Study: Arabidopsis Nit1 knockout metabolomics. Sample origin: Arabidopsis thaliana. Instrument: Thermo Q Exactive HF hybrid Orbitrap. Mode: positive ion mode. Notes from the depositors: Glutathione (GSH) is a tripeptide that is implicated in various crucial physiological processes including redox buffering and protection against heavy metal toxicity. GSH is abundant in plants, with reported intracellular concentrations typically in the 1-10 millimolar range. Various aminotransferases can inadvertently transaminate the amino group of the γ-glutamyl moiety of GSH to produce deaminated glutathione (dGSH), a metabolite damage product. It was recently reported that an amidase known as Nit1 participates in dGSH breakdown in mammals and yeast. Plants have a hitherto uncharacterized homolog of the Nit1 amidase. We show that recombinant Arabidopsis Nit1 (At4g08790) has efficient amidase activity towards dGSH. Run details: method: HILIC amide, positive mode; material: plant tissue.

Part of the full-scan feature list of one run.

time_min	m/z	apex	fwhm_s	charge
4.08	142.1228	7.5e5	38	-
4.09	170.1177	5.8e6	45	1
4.09	406.2076	3.4e6	16	1
4.09	188.1283	2.9e6	71	1
4.09	411.1630	1.3e6	13	1
4.12	156.1133	1.1e6	20	-
4.16	314.1812	3.5e6	10	1
4.17	163.0755	1.8e6	3	-
4.19	127.0391	2.4e6	5	-
4.19	425.1576	1.8e6	9	-
4.20	409.1837	2.2e6	9	1
4.20	146.0635	1.8e6	19	-
4.20	306.1186	1.7e6	9	1
4.20	189.1276	1.5e6	7	1
4.20	327.0480	1.2e6	8	1
4.20	92.0370	1.0e6	4	-
4.20	327.0116	8.1e5	10	1
4.21	163.1330	2.4e6	44	1
4.22	158.0271	4.6e6	3	1
4.22	88.0758	3.1e6	11	-
4.24	280.1394	8.4e5	7	-
4.25	380.1919	5.1e6	8	1
4.25	291.2360	4.8e6	7	1
4.25	385.1473	2.5e6	4	1
4.25	401.1213	1.8e6	8	1
4.25	404.1921	1.4e6	12	-
4.25	720.5546	1.2e6	12	1
4.26	144.9823	4.8e6	17	-
4.27	156.1133	1.6e6	14	-
4.27	151.0755	1.1e6	6	1
4.27	92.0370	1.0e6	3	-
4.27	316.0667	9.7e5	12	-
4.28	163.0755	3.1e6	2	-
4.30	225.1123	1.1e6	7	1
4.30	236.1130	9.3e5	5	-
4.30	103.0543	7.9e5	9	-
4.31	163.0755	4.4e6	5	1
4.31	131.0492	2.2e6	9	1
4.31	365.1211	1.5e6	13	-
4.31	782.5693	1.0e6	6	1
4.31	191.1028	9.9e5	6	1
4.31	243.1229	8.8e5	4	1
4.31	339.1766	8.6e5	9	1
4.32	381.0950	2.4e6	9	-
4.32	780.5541	1.5e6	4	1
4.32	319.1291	1.1e6	6	-
4.33	118.0652	2.0e6	11	-
4.34	411.1056	3.2e6	14	1
4.34	395.1317	2.3e6	14	-
4.34	161.0598	1.4e6	11	1
4.34	758.5695	1.3e6	5	1
4.34	778.5385	8.1e5	4	1
4.34	369.1912	7.6e5	7	1
4.35	404.2283	4.1e6	11	1
4.35	211.0968	8.8e5	11	1
4.36	291.1740	1.9e6	7	1
4.39	268.1394	4.6e6	6	1
4.39	318.1550	2.4e6	11	1
4.39	311.0740	2.2e6	8	1
4.39	118.0653	1.9e6	6	-
4.39	89.0598	9.8e5	6	-
4.40	130.1592	2.5e6	17	-
4.40	111.0554	1.5e6	55	-
4.40	327.0480	1.3e6	7	1
4.41	321.1449	1.5e6	4	1
4.41	273.0948	1.4e6	6	1
4.41	289.0688	1.3e6	6	1
4.42	379.0963	2.1e6	5	1
4.42	227.0916	8.1e5	11	1
4.45	503.3220	9.8e5	6	1
4.46	137.0590	1.1e6	7	-
4.48	543.3146	1.5e6	6	1
4.48	286.1288	1.4e6	8	-
4.48	126.0551	1.1e6	2	-
4.48	257.1134	1.1e6	6	1
4.48	559.2885	8.4e5	9	1
4.50	158.0272	4.6e6	4	-
4.50	144.0657	4.2e6	3	1
4.50	126.0551	1.6e6	2	-
4.50	74.0965	1.1e6	7	-
4.50	61.0399	1.1e6	80	-
4.52	214.0803	8.0e5	17	-
4.54	540.2446	3.9e6	4	1
4.54	130.1592	3.5e6	15	1
4.54	282.0975	1.1e6	6	1
4.54	323.2584	8.1e5	5	1
4.57	166.0725	2.3e6	6	1
4.57	280.1394	1.1e6	7	1
4.58	146.0635	1.7e6	23	-
4.58	279.1078	1.2e6	7	1
4.59	117.0548	9.5e5	7	-
4.60	221.1210	1.1e6	7	1
4.60	92.0370	1.1e6	5	-
4.60	60.0811	1.0e6	3	-
4.61	296.1344	5.0e6	6	1
4.61	317.0637	2.3e6	6	-
4.61	538.2291	1.4e6	4	1
4.61	150.0776	1.2e6	7	1
4.61	301.0898	1.0e6	6	-
4.62	181.0531	7.7e5	4	-
4.63	267.1442	3.9e6	6	1
4.63	162.0551	1.6e6	8	-
4.64	289.1261	5.9e6	5	1
4.64	284.1707	3.4e6	7	1
4.64	305.1001	3.4e6	6	-
4.64	379.0963	2.8e6	4	1
4.64	124.0395	1.6e6	1	-
4.64	361.1973	1.3e6	6	1
4.64	87.0806	1.1e6	7	1
4.68	230.9904	3.3e6	2	-
4.68	210.0611	2.4e6	3	1
4.68	217.0684	1.9e6	3	-
4.68	233.0593	1.6e6	4	-
4.68	180.0868	9.8e5	4	-
4.68	371.3273	8.0e5	3	-
4.69	319.0793	6.5e6	3	1
4.69	303.1054	5.8e6	3	1
4.69	409.1473	3.3e6	3	1
4.69	404.1919	3.1e6	4	1
4.69	425.1212	2.9e6	3	1
4.69	130.1592	2.7e6	8	-
4.69	156.1133	2.5e6	26	-
4.69	543.3145	2.5e6	3	1
4.69	348.2021	2.4e6	6	1
4.69	148.0605	1.7e6	3	-
4.69	230.1392	1.7e6	12	1
4.69	237.0971	1.5e6	4	1
4.69	559.2884	1.2e6	3	1
4.69	503.3217	1.2e6	3	1
4.69	373.1837	1.1e6	3	1
4.69	92.0370	1.1e6	3	-
4.69	145.0497	1.1e6	6	-
4.69	383.1794	1.0e6	5	1
4.69	186.1491	1.0e6	4	1
4.69	118.1226	1.0e6	4	-
4.69	386.1088	8.1e5	3	-
4.69	299.0530	2.5e6	5	1
4.69	283.0791	2.3e6	4	1
4.69	219.1017	1.3e6	4	-
4.70	88.0758	3.4e6	53	-
4.70	99.0442	2.7e6	2	-
4.71	540.2445	3.4e6	4	1
4.71	114.0664	7.7e5	5	-
4.72	102.1279	6.5e6	62	-
4.72	278.1237	1.7e6	7	1
4.72	117.4340	7.6e5	2	-
4.73	99.0442	3.0e6	4	-
4.73	295.0849	1.8e6	4	-
4.73	116.0791	1.5e6	4	-
4.73	464.2799	1.2e6	3	1
4.73	297.0830	8.4e5	3	-
4.73	118.0820	5.9e6	5	1
4.73	234.1599	1.6e6	3	-
4.73	377.1749	1.2e6	4	-
4.73	304.2062	8.9e5	6	1
4.75	102.1279	6.9e6	21	-
4.75	286.1287	8.2e5	6	-
4.76	224.0919	2.1e6	7	1
4.76	318.1549	9.4e5	9	-
4.76	163.1330	2.3e6	20	-
4.76	306.1009	1.8e6	7	1
4.76	232.1197	9.9e5	7	-
4.76	214.0778	7.5e5	7	-
4.77	141.0005	1.8e6	37	-
4.77	142.0863	1.6e6	5	-
4.77	399.2168	8.8e5	3	-
4.77	538.2286	8.5e5	5	1
4.78	137.0459	2.6e6	4	-
4.79	267.0978	2.3e6	4	-
4.79	111.0918	1.1e6	28	-
4.79	321.0948	5.3e6	3	-
4.79	121.0859	2.8e6	4	-
4.79	103.0578	2.1e6	2	-
4.79	366.2125	1.8e6	6	-
4.79	293.0991	1.6e6	5	-
4.79	387.1420	1.3e6	5	-
4.79	352.1604	1.2e6	5	-
4.79	327.1765	1.2e6	1	-
4.79	328.1969	1.1e6	3	-
4.79	371.0742	1.1e6	3	-
4.79	124.0870	1.1e6	15	-
4.79	371.1680	9.6e5	5	-
4.79	373.0896	8.9e5	2	-
4.80	350.1447	1.4e6	6	-
4.81	171.0653	1.3e6	6	-
4.81	382.2435	9.9e5	2	-
4.82	215.0878	1.5e6	1	-
4.83	343.2958	1.3e6	1	-
4.83	236.0741	8.4e5	1	-
4.83	191.1432	8.0e5	3	-
4.84	478.1239	1.9e6	5	1
4.85	114.1669	1.9e6	9	-
4.87	138.1278	3.3e6	4	-
4.87	218.1034	2.9e6	3	-
4.87	495.1503	9.4e5	3	-
4.88	284.1708	1.8e6	6	-
4.89	105.4161	3.6e6	7	-
4.89	436.1228	1.4e6	3	-
4.89	267.1440	1.1e6	4	-
4.89	104.6852	1.1e6	3	-
4.89	103.5335	9.1e5	3	-
4.89	270.2025	3.9e6	3	-
4.89	243.1837	3.4e6	3	-
4.89	720.5539	2.0e6	6	-
4.89	354.1761	1.3e6	4	-
4.90	92.0369	1.1e6	4	-
4.90	550.4473	1.0e6	2	-
4.91	416.4329	5.5e6	11	-
4.91	60.0810	3.1e6	18	-
4.91	103.8148	4.4e6	2	-
4.91	104.4003	4.1e6	2	-
4.91	108.1320	2.1e6	13	-
4.91	146.0602	9.3e5	6	-
4.93	192.0657	3.0e6	5	-
4.94	371.1453	4.0e6	6	1
4.94	570.2186	3.2e6	5	1
4.94	355.1178	1.7e6	3	-
4.94	326.1238	1.6e6	2	-
4.94	392.0748	1.3e6	2	-
4.94	207.1053	8.5e5	2	-
4.94	104.0979	4.6e6	4	-
4.94	373.1284	4.2e6	4	-
4.94	86.0965	2.4e6	9	-
4.94	376.1006	1.3e6	2	-
4.94	156.1134	1.1e6	4	-
4.95	192.0769	1.0e6	3	-
4.96	141.0659	5.0e6	4	-
4.96	170.1177	1.5e6	5	-
4.96	304.2098	1.0e6	3	-
4.96	177.0660	2.9e6	6	-
4.97	153.1275	1.5e6	4	-
4.97	600.2289	9.9e5	3	-
4.97	188.1283	8.3e5	3	-
4.98	433.1131	5.5e6	3	1
4.98	286.0924	1.5e6	5	-
4.99	287.0555	1.3e6	3	-
4.99	270.2026	1.3e6	2	-
4.99	339.1189	8.8e5	6	-
4.99	105.4169	4.2e6	9	-
4.99	102.8210	4.1e6	14	-
4.99	103.2204	1.1e6	9	-
5.01	138.1278	4.3e6	3	-
5.01	478.1241	3.3e6	2	-
5.01	218.1034	3.3e6	3	-
5.01	103.5333	9.8e5	5	-
5.02	104.0890	4.5e6	4	-
5.02	176.1106	1.3e6	3	-
5.03	104.3991	4.0e6	5	-
5.03	103.8160	3.9e6	8	-
5.03	102.8221	3.3e6	3	-
5.03	105.1133	2.6e6	15	-
5.04	104.1141	5.7e6	2	-
5.04	124.1121	1.8e6	3	-
5.04	526.1922	1.1e6	3	-
5.05	373.1284	3.6e6	3	1
5.05	481.1349	1.4e6	2	-
5.05	464.1081	1.3e6	2	-
5.05	129.1023	1.3e6	4	-
5.05	355.1179	1.1e6	3	-
5.05	314.1812	1.0e6	5	-
5.06	400.2367	2.2e6	5	-
5.06	474.2334	1.5e6	3	1
5.07	158.0272	5.2e6	7	-
5.08	112.0758	5.2e6	2	-
5.09	399.2165	2.8e6	5	1
5.09	175.1153	2.7e6	5	-
5.09	377.1609	1.6e6	4	1
5.09	393.1348	1.5e6	3	1
5.09	130.1592	1.4e6	31	-
5.09	600.2289	1.1e6	5	-
5.10	102.1279	5.9e6	10	1
5.10	516.1804	2.5e6	4	1
5.10	85.0761	2.1e6	7	-
5.10	141.0005	2.1e6	47	1
5.10	413.2319	1.3e6	4	-
5.10	232.1198	1.0e6	12	-
5.10	77.0390	7.5e5	3	-
5.10	209.1399	1.2e6	4	-
5.11	433.1134	4.1e6	3	1
5.11	661.2430	1.0e6	3	1
5.11	436.2237	8.2e5	3	1
5.12	364.1718	5.7e6	5	1
5.12	70.0653	4.5e6	4	-
5.12	116.0707	4.2e6	5	-
5.12	140.0707	3.7e6	4	-
5.12	176.1106	3.6e6	2	1
5.12	378.1875	3.1e6	4	1
5.12	287.0554	8.3e5	3	-
5.12	159.0784	8.3e5	5	-
5.13	466.2189	6.8e6	2	1
5.13	124.0871	1.1e6	25	-
5.13	639.2614	9.7e5	4	1
5.13	196.0463	2.7e6	3	1
5.13	72.0809	1.3e6	6	-
5.13	199.1887	1.2e6	71	-
5.13	449.1922	9.4e5	2	1
5.14	111.0918	1.3e6	13	-
5.14	92.0370	1.3e6	5	-
5.15	124.1122	4.4e6	3	1
5.15	204.0877	3.5e6	3	1
5.15	481.1348	3.2e6	3	1
5.15	464.1082	2.0e6	3	1
5.15	353.1712	1.0e6	4	1
5.15	422.1071	9.0e5	3	-
5.16	525.3641	9.0e5	8	-
5.17	302.1237	3.4e6	13	1
5.17	301.1397	2.0e6	3	1
5.17	291.1818	1.6e6	3	1
5.17	249.1159	1.3e6	4	-
5.17	188.1282	1.3e6	30	-
5.17	83.0605	9.7e5	30	-
5.18	293.1168	3.7e6	3	1
5.18	144.9823	3.4e6	28	-
5.18	117.0574	1.4e6	2	-
5.19	170.1177	2.1e6	30	-
5.19	146.9804	1.6e6	29	-
5.19	212.1131	1.1e6	4	-
5.19	163.0603	8.0e5	9	-
5.19	214.1021	7.6e5	6	-
5.20	117.0574	2.0e6	2	-
5.20	506.1661	1.5e6	3	1
5.20	326.1237	1.2e6	5	1
5.20	133.1013	9.9e5	5	-
5.21	457.2072	1.7e6	5	1
5.21	191.1432	1.6e6	5	1
5.21	209.1539	1.2e6	5	-
5.21	474.2338	9.3e5	5	-
5.21	420.2232	8.2e5	6	1
5.22	284.1342	1.3e6	4	-
5.23	213.0365	4.3e6	4	1
5.23	162.0550	4.2e6	5	-
5.23	252.0902	1.2e6	4	1
5.25	308.1342	6.8e6	5	1
5.25	270.1549	6.7e6	4	1
5.25	85.0285	1.2e6	4	-
5.26	127.0391	2.9e6	5	-
5.26	73.0649	1.8e6	5	-
5.26	166.0725	1.7e6	4	1
5.26	145.0496	1.1e6	5	-
5.27	205.0432	6.1e6	3	1
5.27	479.0793	6.0e6	4	1
5.27	117.0574	4.8e6	3	1
5.27	177.0482	3.6e6	4	1
5.27	558.1909	3.5e6	3	1
5.27	513.1332	3.4e6	3	1
5.27	319.1444	2.6e6	3	1
5.27	118.0652	2.5e6	55	-
5.27	147.0554	1.8e6	3	-
5.27	381.1118	1.7e6	3	1
5.27	189.0482	1.5e6	3	1
5.27	99.7784	1.5e6	4	-
5.27	145.0524	1.1e6	3	-
5.27	219.0589	9.4e5	3	-
5.27	99.7805	8.6e5	3	-
5.27	132.0445	8.4e5	4	-
5.27	144.0683	7.6e5	3	-
5.28	289.0920	5.0e6	4	-
5.28	368.2282	3.6e6	4	1
5.28	96.0444	2.4e6	2	-
5.28	448.1818	2.1e6	4	1
5.28	404.1950	1.0e6	4	1
5.29	532.2185	8.8e5	4	1
5.29	518.3245	3.2e6	4	1
5.29	193.0896	1.6e6	4	1
5.29	269.1021	1.1e6	5	1
5.29	113.0710	1.0e6	3	-
5.30	96.0445	6.2e6	3	1
5.30	102.1279	3.8e6	12	-
5.30	324.1478	2.7e6	3	1
5.30	520.3403	2.4e6	5	-
5.30	383.2180	1.5e6	3	1
5.30	175.0789	1.3e6	4	1
5.30	92.0370	1.3e6	6	-
5.30	314.1811	1.0e6	8	1
5.30	428.1602	1.0e6	3	1
5.30	62.0298	9.9e5	3	-
5.30	202.1804	9.8e5	4	-
5.31	350.1270	9.1e5	4	1
5.32	190.0720	1.3e6	3	-
5.32	110.0965	1.1e6	3	-
5.32	394.2076	1.1e6	3	1
5.32	467.1192	1.1e6	3	1
5.32	61.0399	8.2e5	31	-
5.33	158.0813	6.7e6	15	-
5.33	346.1500	3.9e6	4	1
5.33	287.1240	3.7e6	5	1
5.34	513.1211	4.0e6	3	1
5.34	169.2572	4.0e6	4	1
5.34	516.1716	2.5e6	4	1
5.34	66.1156	1.4e6	4	-
5.34	68.1296	1.2e6	4	-
5.34	496.0931	1.2e6	3	1
5.35	84.1261	8.0e5	4	-
5.35	464.2132	3.7e6	3	1
5.35	294.0975	7.5e5	3	-
5.36	101.0598	1.0e6	2	-
5.36	181.1224	9.2e5	3	-
5.37	520.3404	3.3e6	4	1
5.37	485.1424	1.2e6	2	-
5.37	114.0915	8.7e5	6	-
